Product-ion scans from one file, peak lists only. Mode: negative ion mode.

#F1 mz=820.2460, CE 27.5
mz                        relative abundance [%]
59.0138                   5
61.9883                   100

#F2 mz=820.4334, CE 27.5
mz                        relative abundance [%]
61.9883                   100

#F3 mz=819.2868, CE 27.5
mz                        relative abundance [%]
59.0138                   100
61.9883                   3
116.9286                  6
123.0087                  7
191.0558                  3
209.1180                  4
211.1353                  2
371.1140                  4
729.2543                  8

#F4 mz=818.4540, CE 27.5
mz                        relative abundance [%]
61.9883                   100

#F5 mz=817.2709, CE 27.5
mz                        relative abundance [%]
59.0138                   100
123.0089                  3
371.1131                  2
727.2398                  3

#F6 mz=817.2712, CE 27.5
mz                        relative abundance [%]
59.0138                   100
61.9883                   2
95.0139                   3
121.0295                  3
123.0088                  16
340.0948                  5
355.1190                  2
371.1131                  15
372.1194                  4
727.2395                  15
728.2430                  4

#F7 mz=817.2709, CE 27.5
mz                        relative abundance [%]
59.0138                   100
61.9883                   5
123.0090                  4
141.0170                  4
371.1127                  3
727.2400                  5

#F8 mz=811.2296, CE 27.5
mz                        relative abundance [%]
59.0138                   3
84.0216                   5
109.0294                  4
121.0294                  3
135.0451                  4
136.0168                  3
137.0244                  4
153.0192                  3
163.0400                  2
165.0192                  4
371.1135                  3
373.1274                  3
401.1238                  100
402.1272                  12
563.1767                  58
564.1797                  9
605.1874                  20
606.1904                  3

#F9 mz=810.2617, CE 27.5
mz                        relative abundance [%]
151.0036                  7
214.0267                  7
241.0139                  29
242.0213                  13
243.0292                  15
245.0089                  21
255.0300                  7
270.0168                  49
271.0245                  48
298.0116                  23
299.0193                  100
300.0242                  9
503.0826                  39
504.0886                  8
562.2078                  44
563.2104                  8
766.2703                  44
767.2755                  9

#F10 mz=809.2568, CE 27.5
mz                        relative abundance [%]
61.9883                   100
116.9287                  3

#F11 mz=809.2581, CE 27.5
mz                        relative abundance [%]
61.9883                   100
85.0043                   16
94.9810                   19
96.0498                   16
115.9616                  14
161.0249                  16
272.9351                  14
371.1121                  18
721.5084                  18

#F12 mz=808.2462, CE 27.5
mz                        relative abundance [%]
61.9883                   100

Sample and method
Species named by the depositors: Zanthoxylum armatum
MS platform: Q Exactive
Study: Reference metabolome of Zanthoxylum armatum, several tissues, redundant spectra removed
